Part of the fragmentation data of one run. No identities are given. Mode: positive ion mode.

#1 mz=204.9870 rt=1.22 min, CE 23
      mass  rel. int.
---------------------
    73.096        8.6
    88.978       11.5
   170.009        9.6
   196.899        9.2
   204.987      100.0

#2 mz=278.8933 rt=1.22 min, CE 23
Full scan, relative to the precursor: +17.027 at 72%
      mass  rel. int.
---------------------
    71.091       91.6
    78.077      100.0
   276.265       89.6

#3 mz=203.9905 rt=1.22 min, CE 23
      mass  rel. int.
---------------------
    58.927       14.9
   154.140       14.3
   203.990      100.0

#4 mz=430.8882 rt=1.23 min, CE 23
      mass  rel. int.
---------------------
    51.079       33.3
    60.970       35.5
    66.096       31.9
   361.026      100.0

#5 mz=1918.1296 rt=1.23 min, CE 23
      mass  rel. int.
---------------------
  1108.493       93.1
  1303.160       76.4
  1455.538       98.4
  1458.983      100.0

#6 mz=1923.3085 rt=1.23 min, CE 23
      mass  rel. int.
---------------------
   163.688       22.1
   202.066       31.6
   203.085      100.0
   253.193       17.9
   359.684       25.8
   363.573       20.2
   764.331       25.8
   839.792       18.9
  1506.295       24.5
  1569.579       21.2

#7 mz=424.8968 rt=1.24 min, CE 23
      mass  rel. int.
---------------------
   102.898       79.6
   134.168       90.9
   144.944       80.3
   146.886       90.7
   258.291      100.0
   278.019       77.7
   338.968       94.5

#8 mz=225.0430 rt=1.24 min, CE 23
      mass  rel. int.
---------------------
    63.030       21.5
    73.909       21.0
    75.944       20.8
   157.013       24.8
   157.022       20.2
   225.043      100.0

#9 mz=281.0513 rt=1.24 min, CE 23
      mass  rel. int.
---------------------
    88.978       66.5
   137.015       63.8
   154.886       53.0
   281.051      100.0

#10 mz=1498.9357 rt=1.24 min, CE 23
      mass  rel. int.
---------------------
   246.808       97.0
   259.721       83.9
   290.973       95.3
   512.784       93.1
  1301.099      100.0

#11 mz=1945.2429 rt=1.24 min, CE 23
      mass  rel. int.
---------------------
   173.811       81.3
   225.316       71.6
   236.058       82.0
   272.680       93.4
   346.929       72.5
   419.126       78.4
  1391.398      100.0
  1403.729       98.2

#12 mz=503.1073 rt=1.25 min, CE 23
      mass  rel. int.
---------------------
    64.077       22.3
   116.968       20.3
   149.044       30.6
   201.205       20.5
   202.089       44.2
   281.051       29.6
   299.063      100.0
   415.038       76.0

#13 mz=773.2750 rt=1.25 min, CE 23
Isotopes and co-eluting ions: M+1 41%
      mass  rel. int.
---------------------
   139.153       90.5
   156.170       84.2
   387.072      100.0
   487.713       96.7
   712.464       99.8

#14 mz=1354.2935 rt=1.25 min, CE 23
      mass  rel. int.
---------------------
   152.163      100.0
   282.327       80.8
   289.024       92.2
   510.498       88.1
   586.462       96.3
  1175.137       84.3
  1178.413       97.8

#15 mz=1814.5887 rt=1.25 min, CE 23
      mass  rel. int.
---------------------
   434.240       72.5
   595.360       75.9
   837.955       71.6
  1001.909       98.6
  1007.610       87.9
  1124.407       80.4
  1273.622       85.2
  1374.469      100.0
  1453.906       83.3
  1466.229       88.3

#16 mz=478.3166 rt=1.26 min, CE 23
      mass  rel. int.
---------------------
    58.971       93.9
    62.895       90.7
   196.905      100.0
   254.319       89.6
   338.111       87.4

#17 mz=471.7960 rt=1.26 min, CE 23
      mass  rel. int.
---------------------
    69.075       88.1
    85.044       78.1
   103.051      100.0
   238.769       96.5
   250.830       86.8
   343.218       84.6

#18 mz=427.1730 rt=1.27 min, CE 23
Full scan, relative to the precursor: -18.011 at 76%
      mass  rel. int.
---------------------
   171.908       15.0
   200.867       12.3
   202.089       22.7
   205.028       13.7
   227.878       13.5
   239.135       11.6
   380.133       12.3
   405.144       11.6
   427.173      100.0

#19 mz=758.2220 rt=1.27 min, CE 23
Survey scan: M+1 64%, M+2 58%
      mass  rel. int.
---------------------
   141.005        4.9
   149.045        5.7
   221.085       17.7
   225.043       10.3
   239.095       18.1
   257.298        4.5
   281.051       29.2
   299.062      100.0
   341.019        9.6
   344.976        4.5
   355.070       43.4
   359.028       29.3
   369.125        4.3
   415.036       33.1
   429.088       56.1
   503.107       50.3
   640.675        4.7
   758.221        7.7

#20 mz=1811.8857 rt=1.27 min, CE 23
      mass  rel. int.
---------------------
   161.214       49.4
   202.089      100.0
   207.858       60.3
   250.265       51.3
   295.345       62.5
   391.396       57.6
   401.804       64.9
   552.784       64.7
   578.929       58.4
   657.805       58.3
  1528.281       65.7

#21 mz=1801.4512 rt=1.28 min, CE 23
      mass  rel. int.
---------------------
   151.560       89.4
   181.470       80.9
   184.833       80.5
   218.405       94.5
   278.235       99.0
   372.289      100.0
   463.056       87.8
   552.927       89.4

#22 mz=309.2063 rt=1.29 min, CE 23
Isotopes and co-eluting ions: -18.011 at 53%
      mass  rel. int.
---------------------
    56.346      100.0
    65.138       83.6
    68.708       87.2
   102.860       85.1
   226.240       86.1

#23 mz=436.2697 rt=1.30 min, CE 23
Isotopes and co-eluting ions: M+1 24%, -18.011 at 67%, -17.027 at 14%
      mass  rel. int.
---------------------
    60.081       96.2
   125.025      100.0
   142.166       95.0
   233.222       78.0
   255.308       86.4
   346.789       88.6
   421.143       86.9

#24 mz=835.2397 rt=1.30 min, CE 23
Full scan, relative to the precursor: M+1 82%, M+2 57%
      mass  rel. int.
---------------------
    95.993       92.2
   113.015       87.2
   148.961       94.2
   671.060       93.3
   674.313      100.0

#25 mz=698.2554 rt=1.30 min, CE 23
      mass  rel. int.
---------------------
    89.925       51.2
   216.788       53.4
   221.085       85.1
   239.094       68.6
   295.103      100.0
   369.122       57.3
   380.923       51.4
   387.150       55.3
   404.475       49.4
   421.973       56.5
   547.029       55.2
   646.783       57.9
   673.402       55.6
   679.686       65.6

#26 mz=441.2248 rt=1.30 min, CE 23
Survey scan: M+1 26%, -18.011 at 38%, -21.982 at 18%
      mass  rel. int.
---------------------
    82.062        3.5
    89.018        3.4
   205.207        3.5
   294.006        3.4
   303.281        3.9
   402.121        3.6
   441.225      100.0

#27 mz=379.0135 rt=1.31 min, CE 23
      mass  rel. int.
---------------------
    64.146       56.6
    77.497       51.0
    95.893       59.4
    98.642       57.1
   103.598       64.7
   107.581       56.5
   125.650       52.7
   145.170       62.1
   176.361       55.0
   196.678       57.9
   202.066      100.0

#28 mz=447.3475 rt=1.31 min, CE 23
      mass  rel. int.
---------------------
   156.576      100.0
   213.793       88.3
   218.682       82.6
   242.961       90.1
   269.747       95.9

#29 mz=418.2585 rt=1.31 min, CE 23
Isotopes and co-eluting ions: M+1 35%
      mass  rel. int.
---------------------
    61.930       88.3
   115.091       89.4
   256.229       82.7
   354.253      100.0

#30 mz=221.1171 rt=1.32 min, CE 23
      mass  rel. int.
---------------------
    80.904        5.8
    90.977       16.0
   134.995        5.9
   221.117      100.0

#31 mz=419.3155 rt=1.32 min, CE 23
      mass  rel. int.
---------------------
    60.995       79.7
    67.897       77.5
    88.978       90.7
   144.901      100.0
   207.805       82.5

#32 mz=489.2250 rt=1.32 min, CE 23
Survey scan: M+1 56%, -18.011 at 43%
      mass  rel. int.
---------------------
    53.943        7.1
    69.920        7.5
    92.974        7.1
   136.108        6.7
   187.043        7.9
   202.089       16.2
   251.822        8.2
   290.737        7.1
   418.996        8.8
   489.224      100.0

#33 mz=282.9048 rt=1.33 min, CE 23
      mass  rel. int.
---------------------
    58.005       68.7
    59.573       76.9
    60.554       66.0
   105.272       71.7
   108.412      100.0
   132.858       76.9
   143.756       74.6
   155.237       77.0
   160.474       85.5
   207.485       83.0
   222.330       74.1
   226.322       78.8

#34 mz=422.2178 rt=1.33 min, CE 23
      mass  rel. int.
---------------------
    83.075       55.4
    88.978       78.3
   118.131       57.5
   128.976       66.9
   140.030       53.0
   172.978       55.0
   202.066      100.0
   258.199       72.6
   420.013       54.7

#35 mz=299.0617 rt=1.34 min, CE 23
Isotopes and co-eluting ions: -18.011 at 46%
      mass  rel. int.
---------------------
    74.970       67.0
    95.890       68.6
   169.980       63.1
   299.062      100.0

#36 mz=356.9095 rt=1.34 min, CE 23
      mass  rel. int.
---------------------
    60.014      100.0
    82.984       98.7
   204.025       98.9
   221.815       95.7
   287.006       91.8

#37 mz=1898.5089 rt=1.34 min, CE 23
      mass  rel. int.
---------------------
   165.759       77.5
   166.243       91.8
   326.616       91.8
   333.352       97.9
   381.924       84.9
   512.263       97.6
   561.446       84.1
   695.408      100.0
   831.334       85.6
  1367.223       91.5
  1850.304       92.5

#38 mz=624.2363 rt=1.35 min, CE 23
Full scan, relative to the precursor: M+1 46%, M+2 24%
      mass  rel. int.
---------------------
    75.886       51.5
    88.978       57.8
   202.089      100.0
   243.294       72.1
   271.254       49.3
   302.714       56.4
   320.227       60.9
   450.710       52.8

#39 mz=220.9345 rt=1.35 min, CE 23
      mass  rel. int.
---------------------
    81.081       19.2
    83.019       16.1
    90.977      100.0

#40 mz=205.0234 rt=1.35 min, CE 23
      mass  rel. int.
---------------------
    54.013       10.7
    64.044       10.2
    66.023       11.0
    88.978       24.7
   143.167       11.7
   205.023      100.0

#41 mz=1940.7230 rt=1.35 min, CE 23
      mass  rel. int.
---------------------
   202.089      100.0
   321.005       53.3
   334.055       59.0
   592.979       57.8
   661.732       54.2
   680.284       57.0
   735.896       58.0
   767.223       61.8
  1375.021       87.4
  1556.224       65.4
  1719.624       65.2

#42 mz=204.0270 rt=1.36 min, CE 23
      mass  rel. int.
---------------------
    60.041       12.4
    88.978       14.2
   114.112       11.5
   136.870       12.5
   180.000       12.9
   204.027      100.0

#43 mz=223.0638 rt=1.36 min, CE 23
      mass  rel. int.
---------------------
    59.696       17.9
    91.926       17.8
   135.273       20.9
   202.066       31.0
   223.064      100.0

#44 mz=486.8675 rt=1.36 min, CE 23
      mass  rel. int.
---------------------
    53.958       94.0
    70.610       97.6
    85.435       89.6
    86.272      100.0
   100.586       82.2
   108.067       98.3
   211.376       84.5
   252.673       86.5

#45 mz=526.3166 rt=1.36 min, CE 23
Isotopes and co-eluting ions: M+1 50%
      mass  rel. int.
---------------------
   111.134       48.8
   179.010       47.4
   202.066      100.0
   245.239       48.0
   303.376       58.0
   308.282       51.0
   342.192       54.9
   371.384       52.7

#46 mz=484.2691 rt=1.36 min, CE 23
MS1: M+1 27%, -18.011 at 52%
      mass  rel. int.
---------------------
   140.913       50.2
   217.911       64.1
   463.445       65.2
   484.275      100.0

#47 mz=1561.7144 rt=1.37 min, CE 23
      mass  rel. int.
---------------------
   196.438       75.3
   217.931       73.4
   218.929       74.3
   225.647       77.0
   378.671       90.8
   461.202       94.9
   575.622       84.0
   667.611      100.0
   673.718       89.9
   807.470       97.4
  1046.615       89.4

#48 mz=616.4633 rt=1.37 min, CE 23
      mass  rel. int.
---------------------
    84.057       91.5
    90.977       74.9
    98.021       76.8
   222.793      100.0
   326.960       88.9
   344.387       81.1
   356.988       81.5

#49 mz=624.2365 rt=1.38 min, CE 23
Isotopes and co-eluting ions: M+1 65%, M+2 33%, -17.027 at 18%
      mass  rel. int.
---------------------
   130.130      100.0
   148.134       99.4
   213.204       96.0
   280.017       91.0

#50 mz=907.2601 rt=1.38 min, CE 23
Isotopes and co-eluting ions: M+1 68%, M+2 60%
      mass  rel. int.
---------------------
   124.918       77.4
   168.081       70.6
   198.901       75.2
   221.086       79.7
   232.238       74.3
   234.275       67.9
   311.288       65.2
   355.070      100.0
   414.858       77.4
   490.178       87.6
   650.045       70.2

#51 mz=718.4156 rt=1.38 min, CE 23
      mass  rel. int.
---------------------
    79.885       81.9
   102.850      100.0
   151.893       78.2
   448.240       94.8
   449.720       92.9

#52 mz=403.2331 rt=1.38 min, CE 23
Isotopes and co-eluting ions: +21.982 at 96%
      mass  rel. int.
---------------------
    50.058      100.0
   205.024       84.5
   238.256       64.5
   334.834       74.2

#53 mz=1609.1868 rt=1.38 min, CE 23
      mass  rel. int.
---------------------
   154.247       75.5
   159.283       77.5
   277.921       77.3
   360.914      100.0
   610.948       78.0
   805.378       84.6
   931.895       81.6
   981.410       85.4
  1482.808       90.9

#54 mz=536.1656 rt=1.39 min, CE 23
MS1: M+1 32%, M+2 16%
      mass  rel. int.
---------------------
    64.075       38.3
    74.052       38.2
    85.974       37.5
   157.037       40.9
   202.066       71.2
   269.301       34.7
   281.051       40.1
   299.061      100.0
   385.326       36.7
   389.685       42.7
   415.035       45.1

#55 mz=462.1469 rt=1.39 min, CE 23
      mass  rel. int.
---------------------
    51.324       84.6
    59.431       71.0
    61.196       78.8
    61.757       75.8
    66.563       84.5
    70.152       74.9
    71.551      100.0
    84.673       81.6
    86.287       79.6
   103.871       80.8
   116.361       85.8
   119.658       83.0
   134.175       96.7
   182.327       80.7
   298.075       83.8
   319.470       89.0

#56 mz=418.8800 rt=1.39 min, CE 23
      mass  rel. int.
---------------------
   129.970       99.8
   166.177       96.9
   213.008       96.0
   222.198       92.1
   282.045      100.0

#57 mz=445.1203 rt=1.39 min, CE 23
      mass  rel. int.
---------------------
    52.002       62.9
   188.810       56.6
   201.246       61.5
   288.112       63.8
   323.334       54.2
   359.028      100.0

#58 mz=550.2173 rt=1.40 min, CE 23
      mass  rel. int.
---------------------
    72.995       82.1
   192.169       86.4
   206.185       82.2
   298.028      100.0
   417.791       78.4

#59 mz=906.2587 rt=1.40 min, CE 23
      mass  rel. int.
---------------------
   146.010       36.8
   224.747       40.5
   282.853       41.7
   355.071       58.9
   387.033       45.4
   429.088      100.0

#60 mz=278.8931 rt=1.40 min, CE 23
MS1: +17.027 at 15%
      mass  rel. int.
---------------------
    80.948      100.0
   192.036       33.2
   244.247       29.1
   255.954       36.4

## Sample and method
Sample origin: Homo sapiens
Mass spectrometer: Thermo Orbitrap Exploris 240
Preparation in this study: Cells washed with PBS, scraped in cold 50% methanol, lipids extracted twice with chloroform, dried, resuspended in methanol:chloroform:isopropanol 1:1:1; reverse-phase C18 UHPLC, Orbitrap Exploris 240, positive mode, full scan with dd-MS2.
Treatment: HCMV infection (TB40/E-GFP)
Strain: HFF-hTERT fibroblasts
Time: 24 hours post infection
Material: cultured fibroblast cells
Sample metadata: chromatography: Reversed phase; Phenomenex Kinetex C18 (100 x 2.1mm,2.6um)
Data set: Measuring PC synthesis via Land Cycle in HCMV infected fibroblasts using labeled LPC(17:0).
